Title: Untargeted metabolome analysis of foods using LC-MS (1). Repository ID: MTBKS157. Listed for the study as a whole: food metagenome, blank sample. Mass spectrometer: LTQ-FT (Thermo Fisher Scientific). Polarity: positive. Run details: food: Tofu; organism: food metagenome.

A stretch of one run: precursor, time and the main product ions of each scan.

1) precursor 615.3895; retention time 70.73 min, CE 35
#MZ	RelativeIntensity
583.3524	100
597.2637	43
421.5028	4
584.3748	4
271.3136	2
579.2441	2

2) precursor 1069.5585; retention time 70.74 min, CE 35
#MZ	RelativeIntensity
952.3447	100
625.6633	93
1009.3676	53
661.8942	36
698.0347	36
816.4940	20

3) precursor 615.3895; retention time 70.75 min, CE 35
#MZ	RelativeIntensity
583.2794	100
597.3254	87
421.3787	12
579.3116	4
493.2001	3
365.4022	3
439.0404	3
510.2438	3
445.4682	3
543.3560	3
598.3860	2
551.1556	2
270.0650	2
584.5679	2
387.3665	2

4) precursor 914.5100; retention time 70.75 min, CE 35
#MZ	RelativeIntensity
905.5711	100
461.0394	62
456.0818	57
756.5089	45
896.4683	42
491.3854	30
840.4193	20

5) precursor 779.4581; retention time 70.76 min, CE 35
#MZ	RelativeIntensity
424.8499	100
639.2755	29
476.4257	17
351.1332	11

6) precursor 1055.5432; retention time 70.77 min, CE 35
#MZ	RelativeIntensity
915.4697	100
823.3058	43

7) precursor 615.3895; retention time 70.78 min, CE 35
#MZ	RelativeIntensity
583.2529	100
597.3336	83
579.4691	13
439.4109	11
584.2702	5
421.7402	4
403.1562	4
391.2127	4
269.1618	3
301.1560	3
327.7579	2
378.2444	2
578.1336	2
491.2784	2

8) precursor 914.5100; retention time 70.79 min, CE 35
#MZ	RelativeIntensity
831.9860	100
504.9657	44
551.4691	28

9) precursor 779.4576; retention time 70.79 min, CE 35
#MZ	RelativeIntensity
554.2719	100
421.0497	75
323.0784	48
468.8413	26

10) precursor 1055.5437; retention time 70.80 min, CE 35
#MZ	RelativeIntensity
950.2328	100
625.5565	72
902.5173	53
414.7775	48
1038.2037	28

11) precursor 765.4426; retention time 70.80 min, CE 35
#MZ	RelativeIntensity
439.4555	100
619.4000	69
586.2910	50
588.1025	24
440.3906	22
442.1562	22

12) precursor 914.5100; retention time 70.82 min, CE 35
#MZ	RelativeIntensity
531.9765	100
679.4656	37
878.9149	22
291.3757	11
275.4340	7

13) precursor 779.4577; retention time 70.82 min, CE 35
#MZ	RelativeIntensity
755.8622	100
745.4262	24
507.4864	17
620.0867	16
719.5553	14
550.7148	13
243.1949	13
743.2723	11
509.9076	10

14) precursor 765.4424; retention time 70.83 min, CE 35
#MZ	RelativeIntensity
733.5580	100
734.3301	85
509.0475	25
749.6356	18

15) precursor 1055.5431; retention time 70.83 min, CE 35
#MZ	RelativeIntensity
994.9307	100
503.4850	97
818.9752	38

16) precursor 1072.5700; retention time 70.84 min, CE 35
#MZ	RelativeIntensity
719.4080	100
810.2452	89
427.7255	20

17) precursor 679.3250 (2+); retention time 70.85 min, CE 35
#MZ	RelativeIntensity
606.1837	100
1049.3623	86
1019.5252	83
546.2982	71
873.4172	71
661.3457	63
643.1317	61
524.9216	61
551.2026	34
641.4433	25
723.1440	25
439.2448	24
743.2651	24
923.4429	23
418.7430	22
549.6284	21
597.2731	20
660.2285	20
1209.5198	15
1157.1307	15
760.5911	13
352.4427	12
1129.2432	12
395.3047	11
513.3992	11
305.1088	10
1199.4613	9
437.0554	8
1069.3425	8

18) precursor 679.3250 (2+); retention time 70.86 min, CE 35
#MZ	RelativeIntensity
606.0736	100
873.1357	44
1049.0830	40
516.0597	31
1069.2267	24
923.2119	19
428.1266	18
855.1226	13
304.8394	12
524.8331	9
598.0613	7
1007.0081	7
548.8320	7
491.2357	6
421.0815	6
359.6007	5
419.0471	5
542.3050	5
461.9417	5
484.3557	5
1019.1021	5
1070.1033	5
812.2690	5
1031.1720	4
725.3385	4
579.9487	4
228.2421	3
272.8384	3
444.9512	3
308.9326	3
1035.6575	3
853.1650	3
590.2376	3
438.9797	3
355.4327	3
1019.9122	3

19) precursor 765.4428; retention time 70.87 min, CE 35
#MZ	RelativeIntensity
546.2106	100
433.9990	78
748.0201	66
710.4703	63
458.3462	54
352.3090	52
590.3046	49
349.1674	29

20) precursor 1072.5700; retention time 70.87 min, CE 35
#MZ	RelativeIntensity
922.1627	100
735.7455	45
993.7152	44
690.5901	31
994.6719	30
710.6104	25
876.1708	25
899.5117	23
1063.4801	20
405.2306	18
1053.6488	17
992.6936	16

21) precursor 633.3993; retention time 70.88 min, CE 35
#MZ	RelativeIntensity
616.3532	100
624.5508	58
560.1902	51
461.5142	40
552.4682	37
568.5888	37
583.1093	33
296.8865	31
553.6179	28
602.0634	20
561.0935	18
409.7198	18
597.9390	15
540.2913	14
383.1296	11
484.7294	8
493.4262	7
476.5440	7
574.5440	6

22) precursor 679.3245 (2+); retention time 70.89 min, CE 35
#MZ	RelativeIntensity
605.8575	100
873.1603	64
923.0415	62
1069.2128	46
548.7146	45
661.2234	41
1179.7019	40
1049.5081	38
662.0645	37
945.0134	36
1051.7612	28
965.6614	25
707.4175	25
1031.3706	24
419.2080	23
428.9546	23
549.4998	23
346.9893	22
1048.7269	21
487.3925	21
514.8885	20
537.1662	19
699.7866	17
566.6370	17
271.1969	17
422.3180	17
425.2175	15
436.2323	14
546.1251	14
485.5391	14
581.2712	13
624.3211	11
575.5674	10
272.5854	10
428.0270	9
626.3190	9

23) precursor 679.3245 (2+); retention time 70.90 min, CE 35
#MZ	RelativeIntensity
606.1403	100
1049.0320	55
872.9587	44
515.9578	43
923.1940	27
428.0829	22
598.0358	21
308.9721	11
1069.3967	11
1030.7786	10
661.3621	9
567.3510	8
907.4151	7
1068.7146	7
742.4810	7
590.9230	6
1035.2491	5
1019.0903	5
418.3860	5
493.0453	4
509.6727	4
320.4301	4
475.4048	4
625.4078	4
466.4096	4
432.9673	3
1211.4755	3
525.1840	3
492.2220	3
506.9742	3
437.8411	3
1343.1410	3
803.4840	3
483.4310	3
345.2123	3
649.0721	3

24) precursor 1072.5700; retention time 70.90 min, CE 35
#MZ	RelativeIntensity
1053.5767	100
993.9829	89
975.8794	89
1017.3882	73
921.8264	67
957.7963	56
1063.8644	53
858.2433	49
757.4537	24
1015.3553	20
1056.6194	17

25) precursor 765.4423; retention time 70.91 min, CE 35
#MZ	RelativeIntensity
591.3066	100
761.9251	87
525.4322	82
551.2725	41
594.4351	24
749.4528	24
579.8127	22

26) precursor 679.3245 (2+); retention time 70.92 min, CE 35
#MZ	RelativeIntensity
606.4607	100
516.6210	97
1070.0116	89
516.0143	67
428.7016	60
1050.1891	50
662.4686	41
874.3542	34
923.0557	31
526.1351	29
1049.5155	29
790.1561	27
923.7783	25
550.5438	24
513.2086	24
873.3450	23
856.1375	22
494.6306	19
568.4560	16
700.6900	16
429.8031	16
381.2065	15
289.1203	15
419.5674	13
1068.8782	13
415.0404	12
437.4003	10
618.0812	9
325.0305	9
427.7300	9
1280.7948	8
525.4243	8
613.8011	8
484.5853	7
644.7017	7
575.4735	6

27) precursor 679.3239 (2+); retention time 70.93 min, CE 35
#MZ	RelativeIntensity
872.9998	100
1049.3136	81
323.2480	50
606.2276	50
923.2586	38
549.4019	34
596.5771	28
288.8923	27
450.9826	25
516.0317	22
493.1816	15
386.4756	15
207.7825	15
345.1562	12
423.2839	12
660.2103	12
1018.7317	12
486.0238	12
479.4085	12
525.0729	11
907.0886	9
427.6357	8
421.3848	8
229.4766	8
392.3074	7
298.8356	7
404.6606	7
617.5256	5
476.6181	4
661.3054	4
572.6133	3

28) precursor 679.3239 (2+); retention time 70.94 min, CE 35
#MZ	RelativeIntensity
606.0816	100
873.2270	81
923.1044	73
1048.9363	55
515.7013	49
1068.9048	32
597.9987	30
428.1647	27
759.4093	27
1049.5748	24
308.9446	20
1019.4855	19
566.6708	16
539.5867	15
855.3082	15
725.4577	12
907.2171	12
516.4360	12
506.7906	10
525.1976	10
509.9841	10
644.4189	9
567.4038	9
785.2238	9
454.1125	9
731.1857	9
548.8437	9
587.2607	8
447.1794	8
288.7849	8
475.3467	7
492.6154	7
661.6614	6
419.3364	6
524.5853	5
584.7112	5

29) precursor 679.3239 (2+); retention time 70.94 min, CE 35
#MZ	RelativeIntensity
874.1447	100
606.3856	94
662.2756	90
1050.0702	87
516.2208	86
924.1187	58
428.5721	51
873.1999	42
1070.0021	40
1048.7849	37
549.3384	31
550.3184	29
485.2556	25
857.1878	25
597.6776	22
420.6324	22
1176.4258	22
372.4501	19
613.4227	19
609.1023	18
484.0829	17
1069.1880	17
507.5932	17
1194.6056	17
517.1735	15
743.8022	15
856.3207	15
309.0332	15
227.6978	14
305.2604	13
615.9737	13
423.3901	13
526.3846	13
1031.3384	12
568.3430	12
567.2013	12

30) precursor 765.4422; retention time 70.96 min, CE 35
#MZ	RelativeIntensity
731.6827	100
438.1227	54
750.1724	35
441.4667	28
559.6590	15
382.4432	13
498.5913	10

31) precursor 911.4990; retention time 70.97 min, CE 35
#MZ	RelativeIntensity
870.1288	100
796.3344	63
852.5737	62
778.8909	55
588.5692	51
892.4976	48
559.2688	44
597.5688	26
555.3002	26
779.6154	24
519.9457	18

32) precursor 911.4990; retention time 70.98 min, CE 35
#MZ	RelativeIntensity
876.8949	100
422.1001	52
794.5168	36
853.8361	31
556.5270	23
829.3167	19
381.3591	18
635.1016	10
568.2023	10

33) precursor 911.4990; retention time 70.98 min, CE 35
#MZ	RelativeIntensity
754.6190	100

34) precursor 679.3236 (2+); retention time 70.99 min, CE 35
#MZ	RelativeIntensity
606.6859	100
428.5695	62
874.1663	44
516.4825	41
873.1823	40
1049.7925	39
1050.4011	34
1070.0658	29
923.8262	22
525.4239	19
419.1373	15
549.9498	12
549.1291	11
855.6717	10
605.0943	9
567.2737	9
1195.2585	8
568.1566	8
228.8040	8
931.1674	7
562.8258	7
322.8536	6
424.1998	6
224.9521	6
264.3235	6
991.6048	6
645.3372	6
538.3727	5
289.1644	5
465.5362	5
230.2303	5
509.8030	5
1069.1531	5
609.2505	4
744.1238	4
1032.0017	4

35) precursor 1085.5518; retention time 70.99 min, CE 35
#MZ	RelativeIntensity
1067.0084	100
813.6963	91
999.5917	81
324.1521	72
951.6439	63
1007.7781	60
592.6997	48
523.0125	38
1049.4211	38
1025.1320	31
548.4767	27

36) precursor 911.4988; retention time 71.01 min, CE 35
#MZ	RelativeIntensity
759.8584	100
892.7100	83
749.3743	80
815.8967	78
778.9466	65
875.4803	56
457.0067	56
479.2836	54
787.8581	54
556.1246	49
856.3826	40
605.4177	40
438.9418	34
685.2366	34
744.4332	31

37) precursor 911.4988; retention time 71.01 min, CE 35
#MZ	RelativeIntensity
894.4844	100
698.9448	36
694.5944	31
834.6721	30
868.3964	29
779.3304	26
439.2956	25
716.7726	19
797.6207	17
753.6358	14
560.3220	9
876.1840	7

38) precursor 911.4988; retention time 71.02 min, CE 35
#MZ	RelativeIntensity
823.1437	100
877.0303	58
659.6263	29
835.0687	28
815.8873	27
841.9367	27
878.2234	21
895.1104	20
607.1432	20
816.9769	19
699.7216	13
261.1980	12
781.3882	11

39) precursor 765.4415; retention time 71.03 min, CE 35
#MZ	RelativeIntensity
586.8846	100
620.1108	95
439.3726	90
477.1585	68
589.4881	62
677.4697	52
674.6711	49
747.6436	36
597.4562	34
710.9526	24
457.3011	19
395.4214	14

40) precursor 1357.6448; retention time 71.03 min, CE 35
#MZ	RelativeIntensity
959.5365	100
624.8065	92
658.1926	44
1326.3696	16
